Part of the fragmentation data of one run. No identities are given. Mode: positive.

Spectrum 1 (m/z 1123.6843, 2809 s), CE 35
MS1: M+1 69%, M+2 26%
1065.6121   100; 1105.6569   23; 994.5696   7; 1066.6110   4; 1095.6410   4

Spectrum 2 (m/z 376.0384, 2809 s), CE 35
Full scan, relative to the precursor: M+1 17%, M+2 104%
307.9880   100

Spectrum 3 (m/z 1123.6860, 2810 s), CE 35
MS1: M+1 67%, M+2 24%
1065.5845   100; 1105.6665   25; 994.5908   8; 1066.6345   4

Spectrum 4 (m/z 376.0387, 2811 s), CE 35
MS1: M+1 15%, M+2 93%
308.0017   100

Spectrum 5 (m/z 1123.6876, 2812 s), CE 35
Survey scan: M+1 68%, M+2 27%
1065.6322   100; 1105.6497   24; 994.6038   7; 1066.6835   4

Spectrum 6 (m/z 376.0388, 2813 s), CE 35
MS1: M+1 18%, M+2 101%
307.9619   100

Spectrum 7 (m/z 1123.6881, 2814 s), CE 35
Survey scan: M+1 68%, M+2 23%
1065.6161   100; 1105.6545   25; 994.5972   7

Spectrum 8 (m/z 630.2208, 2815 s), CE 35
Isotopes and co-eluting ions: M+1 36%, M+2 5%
380.1411   100; 324.0983   12

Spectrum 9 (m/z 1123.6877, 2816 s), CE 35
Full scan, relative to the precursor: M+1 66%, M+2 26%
1065.6228   100; 1105.6415   24; 994.5762   8

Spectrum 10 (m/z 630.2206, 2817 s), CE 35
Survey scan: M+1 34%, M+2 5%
380.1293   100; 324.1094   12

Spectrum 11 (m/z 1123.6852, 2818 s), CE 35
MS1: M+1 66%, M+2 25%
1065.6074   100; 1105.6587   24; 994.5737   7; 1037.6527   4

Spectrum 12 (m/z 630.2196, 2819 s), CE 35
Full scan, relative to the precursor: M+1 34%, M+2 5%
380.1569   100; 324.1432   12

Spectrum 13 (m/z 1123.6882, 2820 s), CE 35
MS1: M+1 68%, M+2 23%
1065.6118   100; 1105.6663   24; 994.6200   7

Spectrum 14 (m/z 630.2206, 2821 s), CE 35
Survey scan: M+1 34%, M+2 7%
380.1489   100; 324.1282   12

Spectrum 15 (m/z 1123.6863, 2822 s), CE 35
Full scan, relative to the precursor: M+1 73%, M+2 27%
1065.6052   100; 1105.6807   23; 994.5664   8

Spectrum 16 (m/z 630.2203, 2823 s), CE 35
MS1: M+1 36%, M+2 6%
380.1095   100; 324.1272   12

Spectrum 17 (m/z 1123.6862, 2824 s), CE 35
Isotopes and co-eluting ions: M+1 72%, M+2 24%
1065.6160   100; 1105.6770   26; 994.5781   8

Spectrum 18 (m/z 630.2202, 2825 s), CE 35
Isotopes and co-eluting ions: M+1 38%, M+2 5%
380.1555   100; 324.1245   12

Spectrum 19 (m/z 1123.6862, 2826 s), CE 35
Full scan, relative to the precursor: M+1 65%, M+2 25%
1065.6245   100; 1105.6636   24; 994.5823   7; 1066.6969   4

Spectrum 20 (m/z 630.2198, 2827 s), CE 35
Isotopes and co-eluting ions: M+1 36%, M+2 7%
380.1281   100; 324.1395   12

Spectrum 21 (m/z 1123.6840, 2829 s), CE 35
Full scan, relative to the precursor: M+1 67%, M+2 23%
1065.5824   100; 1105.6766   24; 994.5804   7; 1066.6261   4

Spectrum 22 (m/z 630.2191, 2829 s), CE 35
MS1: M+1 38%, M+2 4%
380.1335   100; 324.1063   13

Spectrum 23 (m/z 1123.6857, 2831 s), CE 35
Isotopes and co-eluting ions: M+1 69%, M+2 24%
1065.6182   100; 1105.6643   25; 994.5520   8; 1066.6340   4

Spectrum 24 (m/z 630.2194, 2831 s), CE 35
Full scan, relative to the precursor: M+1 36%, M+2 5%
380.1497   100; 324.1003   12

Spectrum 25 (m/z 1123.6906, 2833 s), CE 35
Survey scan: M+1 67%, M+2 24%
1065.6158   100; 1105.6604   24; 994.5935   8

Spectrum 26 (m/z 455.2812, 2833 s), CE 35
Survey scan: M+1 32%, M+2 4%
195.0224   100; 251.1674   87; 233.0196   29; 205.1986   15; 275.2025   12;
247.1389   9; 437.3331   8; 273.3216   8; 399.1707   8; 193.1200   6

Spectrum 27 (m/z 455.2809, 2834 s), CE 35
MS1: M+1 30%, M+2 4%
195.0431   100; 251.0205   82; 233.0305   28; 205.2235   14; 275.1305   12;
247.1288   9; 273.3116   8; 399.2331   7; 437.2956   6; 193.0891   5

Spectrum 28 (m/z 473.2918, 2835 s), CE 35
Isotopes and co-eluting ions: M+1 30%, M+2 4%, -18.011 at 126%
455.1405   100; 251.0546   97; 195.0201   84; 205.2390   13; 275.1729   7;
193.0286   6; 273.3221   5; 291.2806   4

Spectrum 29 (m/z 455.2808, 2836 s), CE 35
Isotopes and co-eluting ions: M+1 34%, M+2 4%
195.0274   100; 251.0513   89; 233.0495   28; 205.1564   14; 275.1130   13;
247.2022   9; 399.2421   7; 437.3090   6; 193.1311   5

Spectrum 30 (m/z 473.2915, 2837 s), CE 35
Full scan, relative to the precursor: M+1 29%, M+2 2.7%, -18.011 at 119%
251.0428   100; 455.1484   96; 195.0391   84; 205.1695   12; 275.1916   7;
193.0193   6; 273.2763   6

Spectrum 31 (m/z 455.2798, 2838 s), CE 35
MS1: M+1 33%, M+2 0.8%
195.0295   100; 251.0552   88; 233.0523   29; 205.2445   14; 275.1844   11;
247.1364   9; 399.2413   7; 273.2645   7; 193.0238   6; 437.2451   5

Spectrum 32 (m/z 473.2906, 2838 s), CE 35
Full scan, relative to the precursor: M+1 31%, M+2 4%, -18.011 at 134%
251.0566   100; 455.1382   99; 195.0544   79; 205.2230   12; 275.2045   7;
193.1048   7; 273.2939   5

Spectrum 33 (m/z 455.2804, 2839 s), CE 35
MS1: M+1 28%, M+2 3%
195.0490   100; 251.1343   86; 233.0614   32; 205.1807   13; 275.0892   10;
247.0831   9; 273.3206   7; 437.3879   6; 399.2544   6; 193.0484   5

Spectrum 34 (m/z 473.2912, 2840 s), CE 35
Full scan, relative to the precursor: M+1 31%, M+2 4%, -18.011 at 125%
455.1626   100; 251.1231   95; 195.0547   82; 205.2378   11; 193.0497   6;
275.0954   6; 273.3167   5; 291.2113   5

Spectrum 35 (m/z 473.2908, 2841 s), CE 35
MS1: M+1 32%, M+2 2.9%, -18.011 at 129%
455.1546   100; 251.0585   99; 195.0575   84; 205.2564   12; 275.1052   8;
193.0625   7

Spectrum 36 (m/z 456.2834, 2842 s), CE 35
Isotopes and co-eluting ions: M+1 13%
195.0521   100; 251.0669   63; 252.1700   55; 196.0471   47; 233.0363   33;
234.0462   24; 206.1715   10; 276.1578   10; 400.2209   10; 205.2406   10

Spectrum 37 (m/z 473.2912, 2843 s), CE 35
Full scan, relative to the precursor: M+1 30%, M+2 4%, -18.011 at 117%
251.1255   100; 455.1291   99; 195.0623   86; 205.1650   12; 275.1234   7;
193.0697   6; 273.2605   5

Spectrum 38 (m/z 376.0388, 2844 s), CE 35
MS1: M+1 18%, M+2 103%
307.9629   100

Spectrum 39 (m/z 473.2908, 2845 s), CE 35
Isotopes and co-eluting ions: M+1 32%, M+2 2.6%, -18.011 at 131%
251.0301   100; 455.1434   98; 195.0562   84; 205.1578   11; 275.1627   7;
193.1070   6; 291.2111   5

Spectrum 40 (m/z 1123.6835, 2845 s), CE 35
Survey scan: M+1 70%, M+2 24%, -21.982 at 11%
1065.6230   100; 1105.6467   25; 994.6140   8; 1037.6310   5; 1066.6047   4

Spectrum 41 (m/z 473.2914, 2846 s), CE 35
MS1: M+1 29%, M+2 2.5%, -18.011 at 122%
251.0539   100; 455.1673   99; 195.0658   87; 205.1824   12; 275.1336   8;
193.0899   7; 291.2959   6; 273.2949   6

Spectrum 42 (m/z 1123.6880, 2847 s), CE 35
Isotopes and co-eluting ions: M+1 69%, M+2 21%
1065.5833   100; 1105.6702   25; 994.5757   7

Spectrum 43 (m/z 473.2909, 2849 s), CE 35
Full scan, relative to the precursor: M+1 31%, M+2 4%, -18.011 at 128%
251.0481   100; 195.0491   96; 455.1325   94; 205.2462   12; 275.2008   10;
193.0758   6; 291.1756   5

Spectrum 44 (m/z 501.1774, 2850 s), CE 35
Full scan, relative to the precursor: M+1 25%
251.0363   100; 195.0477   87; 193.0549   14

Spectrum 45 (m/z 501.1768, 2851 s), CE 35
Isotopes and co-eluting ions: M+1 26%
251.0725   100; 195.0352   84; 193.0212   13

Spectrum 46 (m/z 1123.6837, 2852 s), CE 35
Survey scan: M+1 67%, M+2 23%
1065.5980   100; 1105.6570   24; 994.5590   8; 1066.5979   4

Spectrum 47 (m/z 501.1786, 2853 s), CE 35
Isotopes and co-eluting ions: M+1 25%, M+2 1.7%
251.0482   100; 195.0180   78; 193.1073   14

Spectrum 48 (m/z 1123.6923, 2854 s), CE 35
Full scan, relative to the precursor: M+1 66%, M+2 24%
1065.6006   100; 1105.6677   24; 994.5464   7; 1066.6270   4; 1037.6406   4

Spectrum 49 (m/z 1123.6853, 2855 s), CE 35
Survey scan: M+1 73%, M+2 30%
1065.6285   100; 1105.6343   25; 994.6107   7; 1037.6180   4

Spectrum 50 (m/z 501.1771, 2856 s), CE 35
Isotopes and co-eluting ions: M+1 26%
251.0574   100; 195.0591   81; 193.1433   13

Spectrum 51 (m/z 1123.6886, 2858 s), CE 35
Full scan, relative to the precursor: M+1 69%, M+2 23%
1065.6074   100; 1105.6665   25; 994.5847   7; 1037.6140   4

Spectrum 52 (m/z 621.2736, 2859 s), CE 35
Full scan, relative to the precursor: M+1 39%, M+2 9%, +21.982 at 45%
561.3003   100; 593.2967   27; 589.2645   10; 562.3170   10; 533.3605   5

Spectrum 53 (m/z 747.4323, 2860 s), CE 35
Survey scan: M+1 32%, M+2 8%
519.3014   100; 469.2448   27

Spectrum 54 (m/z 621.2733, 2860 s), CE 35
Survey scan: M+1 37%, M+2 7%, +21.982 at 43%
561.2900   100; 593.3116   28; 589.2338   10; 562.2662   9; 533.3145   5

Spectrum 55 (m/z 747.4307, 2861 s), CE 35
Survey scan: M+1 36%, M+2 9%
519.3188   100; 469.2596   26

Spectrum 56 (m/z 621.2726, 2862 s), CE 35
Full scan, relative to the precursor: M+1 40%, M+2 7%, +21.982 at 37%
561.3270   100; 593.3191   30; 589.2525   10; 562.2922   9; 533.2901   5

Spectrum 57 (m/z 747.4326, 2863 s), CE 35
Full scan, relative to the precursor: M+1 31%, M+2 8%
519.3181   100; 469.2325   27

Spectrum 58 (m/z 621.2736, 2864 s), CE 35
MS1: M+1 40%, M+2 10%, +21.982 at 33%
561.2928   100; 593.3162   28; 589.2438   10; 562.2706   8; 533.3078   5

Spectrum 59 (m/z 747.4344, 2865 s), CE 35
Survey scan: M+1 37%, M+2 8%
519.3083   100; 469.2545   26

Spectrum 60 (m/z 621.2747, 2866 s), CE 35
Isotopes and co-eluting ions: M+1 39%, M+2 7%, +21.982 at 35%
561.2986   100; 593.2741   28; 589.2587   10; 562.2767   8; 533.2813   5

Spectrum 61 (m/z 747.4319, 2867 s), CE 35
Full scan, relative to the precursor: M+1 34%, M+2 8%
519.3117   100; 469.2523   28

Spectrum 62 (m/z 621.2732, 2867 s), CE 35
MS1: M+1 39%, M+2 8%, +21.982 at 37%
561.2643   100; 593.3102   28; 589.3221   9; 562.3137   8; 533.3339   5

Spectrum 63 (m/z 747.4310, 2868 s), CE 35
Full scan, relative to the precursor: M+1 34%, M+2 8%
519.3120   100; 469.2307   38

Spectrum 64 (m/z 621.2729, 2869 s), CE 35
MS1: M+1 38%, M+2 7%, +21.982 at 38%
561.3421   100; 593.3150   28; 589.2584   10; 562.3228   8; 533.3197   5

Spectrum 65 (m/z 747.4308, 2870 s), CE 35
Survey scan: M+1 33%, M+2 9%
519.2839   100; 469.2490   63

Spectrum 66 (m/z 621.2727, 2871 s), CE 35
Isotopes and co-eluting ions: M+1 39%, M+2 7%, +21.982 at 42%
561.3102   100; 593.3163   28; 562.2828   10; 589.2823   9; 533.2891   4

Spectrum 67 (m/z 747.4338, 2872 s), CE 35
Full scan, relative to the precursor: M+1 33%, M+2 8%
469.2541   100; 519.3170   99

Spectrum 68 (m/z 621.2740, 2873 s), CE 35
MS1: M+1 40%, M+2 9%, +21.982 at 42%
561.3175   100; 593.3303   28; 589.2374   10; 562.2824   7; 533.3238   5

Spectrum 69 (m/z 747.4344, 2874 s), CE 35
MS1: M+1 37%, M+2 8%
469.3432   100; 519.3071   69

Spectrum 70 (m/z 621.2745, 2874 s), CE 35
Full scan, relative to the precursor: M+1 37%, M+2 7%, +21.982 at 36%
561.2941   100; 593.3257   28; 589.2704   9; 562.2457   9; 533.3151   5

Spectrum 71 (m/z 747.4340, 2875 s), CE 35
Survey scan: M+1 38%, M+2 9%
469.2515   100; 519.3129   66

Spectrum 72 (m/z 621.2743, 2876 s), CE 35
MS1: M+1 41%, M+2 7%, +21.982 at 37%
561.3268   100; 593.2969   28; 562.3329   11; 589.2731   10; 533.3210   5

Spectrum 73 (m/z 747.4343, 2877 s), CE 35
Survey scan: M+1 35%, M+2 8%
469.2606   100; 519.2964   62

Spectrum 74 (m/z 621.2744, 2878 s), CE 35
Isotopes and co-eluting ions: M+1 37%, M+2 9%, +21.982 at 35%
561.3183   100; 593.3254   29; 589.2446   9; 562.3278   7; 533.2969   5

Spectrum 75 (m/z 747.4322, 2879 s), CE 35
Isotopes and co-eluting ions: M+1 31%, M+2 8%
469.2549   100; 519.2933   62

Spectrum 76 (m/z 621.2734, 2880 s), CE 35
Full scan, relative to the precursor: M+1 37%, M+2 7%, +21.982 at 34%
561.2983   100; 593.3235   28; 589.2896   10; 562.2570   9; 533.3409   5

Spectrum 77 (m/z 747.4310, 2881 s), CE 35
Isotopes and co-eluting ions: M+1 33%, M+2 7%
469.2275   100; 519.2939   61

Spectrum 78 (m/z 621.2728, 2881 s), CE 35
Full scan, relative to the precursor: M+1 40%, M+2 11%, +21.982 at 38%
561.2705   100; 593.2949   28; 589.2551   9; 562.2559   8; 533.3121   5

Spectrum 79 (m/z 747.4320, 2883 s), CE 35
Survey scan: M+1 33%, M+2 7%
469.2337   100; 519.3221   66

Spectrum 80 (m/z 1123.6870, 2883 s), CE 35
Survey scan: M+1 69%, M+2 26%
1065.6217   100; 1105.6484   24; 994.5627   7; 1037.6478   4

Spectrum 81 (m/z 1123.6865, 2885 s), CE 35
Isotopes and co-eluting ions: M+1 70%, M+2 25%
1065.6218   100; 1105.6483   24; 994.5764   7

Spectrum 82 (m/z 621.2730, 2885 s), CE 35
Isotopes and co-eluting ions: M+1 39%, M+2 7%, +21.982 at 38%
561.2766   100; 593.2869   28; 589.2800   9; 562.3465   9; 533.3091   5

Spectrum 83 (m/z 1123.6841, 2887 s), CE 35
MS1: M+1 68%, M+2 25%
1065.6147   100; 1105.6228   26; 994.5801   8; 1037.6152   4

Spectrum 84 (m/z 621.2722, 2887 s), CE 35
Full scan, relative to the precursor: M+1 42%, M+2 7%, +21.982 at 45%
561.3013   100; 593.2993   27; 589.2776   10; 562.3549   8; 533.3211   5

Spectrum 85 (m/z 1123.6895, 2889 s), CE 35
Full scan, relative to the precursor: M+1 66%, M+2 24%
1065.6417   100; 1105.6337   24; 994.6301   8; 1037.6479   4

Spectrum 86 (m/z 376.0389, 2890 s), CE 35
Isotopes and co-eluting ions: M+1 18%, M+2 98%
307.9866   100

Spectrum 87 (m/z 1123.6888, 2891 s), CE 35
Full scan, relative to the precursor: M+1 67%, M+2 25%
1065.6235   100; 1105.6364   24; 994.5955   7; 1037.6229   4

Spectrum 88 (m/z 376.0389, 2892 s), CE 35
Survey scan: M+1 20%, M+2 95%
307.9684   100

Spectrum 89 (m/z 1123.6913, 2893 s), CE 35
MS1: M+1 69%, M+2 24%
1065.6218   100; 1105.6538   23; 994.6113   7

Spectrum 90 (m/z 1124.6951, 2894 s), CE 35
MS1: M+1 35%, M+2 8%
1065.6639   100; 1066.6245   97; 1106.6512   25; 1105.6716   23; 994.6143   8;
995.6101   7

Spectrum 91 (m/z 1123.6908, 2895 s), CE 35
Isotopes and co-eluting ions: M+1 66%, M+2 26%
1065.6217   100; 1105.6497   24; 994.5994   7

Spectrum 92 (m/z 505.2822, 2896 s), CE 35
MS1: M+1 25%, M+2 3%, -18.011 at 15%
469.0831   100; 487.1617   75; 287.3186   11; 369.3409   10; 251.0536   7;
219.1938   5; 461.1317   5; 486.4530   4; 255.2446   4; 445.1761   4

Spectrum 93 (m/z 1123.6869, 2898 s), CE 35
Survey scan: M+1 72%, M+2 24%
1065.6038   100; 1105.6538   23; 994.6160   7; 1037.6501   4

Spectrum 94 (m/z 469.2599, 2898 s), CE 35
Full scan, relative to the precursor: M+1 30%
195.0397   100; 251.0470   58; 219.1853   27; 287.1939   12; 193.0324   9;
201.1470   8; 451.1585   8; 159.1422   4

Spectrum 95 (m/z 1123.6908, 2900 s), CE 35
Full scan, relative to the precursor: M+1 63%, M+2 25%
1065.5872   100; 1105.6667   25; 994.5454   8

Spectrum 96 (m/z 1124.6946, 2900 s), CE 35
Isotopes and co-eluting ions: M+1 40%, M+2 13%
1065.6954   100; 1066.6276   81; 1105.6571   23; 1106.6616   21; 994.6573   7;
995.6702   6

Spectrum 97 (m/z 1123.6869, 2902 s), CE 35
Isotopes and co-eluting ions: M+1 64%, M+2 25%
1065.6178   100; 1105.6553   25; 994.5880   7; 1066.5996   5

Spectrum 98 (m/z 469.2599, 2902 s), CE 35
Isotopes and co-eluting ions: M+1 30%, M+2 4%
195.0478   100; 251.0585   57; 219.1723   30; 287.3289   11; 193.0510   9;
451.2727   8; 201.1927   8

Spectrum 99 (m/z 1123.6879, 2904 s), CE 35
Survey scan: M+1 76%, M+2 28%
1065.6171   100; 1105.6494   24; 994.6331   7; 1066.6787   4

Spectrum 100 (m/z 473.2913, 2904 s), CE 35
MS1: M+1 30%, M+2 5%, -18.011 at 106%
455.1630   100; 251.1555   60; 195.0208   37; 205.2322   13

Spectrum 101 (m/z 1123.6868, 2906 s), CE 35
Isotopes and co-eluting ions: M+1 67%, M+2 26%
1065.6250   100; 1105.6599   25; 994.6010   8; 1066.6909   5

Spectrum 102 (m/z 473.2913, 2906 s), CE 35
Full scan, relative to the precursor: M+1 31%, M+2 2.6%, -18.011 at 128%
455.1639   100; 251.0898   58; 195.0180   36; 205.1456   12; 291.2025   4

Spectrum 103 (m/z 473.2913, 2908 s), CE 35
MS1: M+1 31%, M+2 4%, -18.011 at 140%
455.1602   100; 251.0387   56; 195.0825   38; 205.2274   13

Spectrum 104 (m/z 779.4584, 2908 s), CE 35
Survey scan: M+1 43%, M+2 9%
519.3113   100; 501.2537   43; 283.1966   5

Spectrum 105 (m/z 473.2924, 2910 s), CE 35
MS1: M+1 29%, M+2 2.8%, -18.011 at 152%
455.1449   100; 251.0593   60; 195.0478   36; 205.2386   12

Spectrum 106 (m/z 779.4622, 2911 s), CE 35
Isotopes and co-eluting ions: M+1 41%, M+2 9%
519.3225   100; 501.2738   48; 283.2341   5

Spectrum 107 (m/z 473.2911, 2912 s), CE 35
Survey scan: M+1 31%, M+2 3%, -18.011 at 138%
455.1791   100; 251.0345   56; 195.0611   34; 205.2312   12

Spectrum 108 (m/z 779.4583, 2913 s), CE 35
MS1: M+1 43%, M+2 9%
519.3176   100; 501.2374   62; 283.2534   5

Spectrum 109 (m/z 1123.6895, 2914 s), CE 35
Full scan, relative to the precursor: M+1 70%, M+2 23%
1065.6003   100; 1105.6440   24; 994.5769   7; 1066.5620   4

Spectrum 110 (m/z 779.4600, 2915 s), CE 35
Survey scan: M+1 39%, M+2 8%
519.3247   100; 501.2444   80; 283.2600   4

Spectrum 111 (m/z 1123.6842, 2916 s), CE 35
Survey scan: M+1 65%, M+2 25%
1065.6367   100; 1105.6250   24; 994.5901   7

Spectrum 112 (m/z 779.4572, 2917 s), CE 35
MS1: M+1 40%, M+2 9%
501.2732   100; 519.3282   89; 283.2664   5

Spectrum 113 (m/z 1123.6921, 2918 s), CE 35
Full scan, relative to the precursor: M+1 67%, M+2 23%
1065.6165   100; 1105.6443   25; 994.5631   7; 1066.6061   5

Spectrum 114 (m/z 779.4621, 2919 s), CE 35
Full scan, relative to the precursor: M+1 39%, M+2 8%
501.2738   100; 519.3115   65

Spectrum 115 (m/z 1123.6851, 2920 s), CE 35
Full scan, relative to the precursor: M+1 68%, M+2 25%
1065.6278   100; 1105.6376   25; 994.5833   8; 1037.6635   4

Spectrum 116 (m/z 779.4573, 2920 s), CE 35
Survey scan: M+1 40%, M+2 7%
501.2565   100; 519.2892   53

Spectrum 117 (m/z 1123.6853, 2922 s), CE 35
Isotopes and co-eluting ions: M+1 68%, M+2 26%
1065.5923   100; 1105.6704   26; 994.5820   7; 1037.6588   5

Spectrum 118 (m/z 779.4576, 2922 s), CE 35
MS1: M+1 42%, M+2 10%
501.2419   100; 519.2991   48

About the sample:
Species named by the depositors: Eucalyptus camaldulensis
Acquired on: LTQ-FT (Thermo Fisher Scientific)
Run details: tissue: leaf; organism: Eucalyptus camaldulensis; isolate: KDRI2022_SE32_EC0001
Title: Eucalyptus camaldulensis leaf metabolite analysis
Accession: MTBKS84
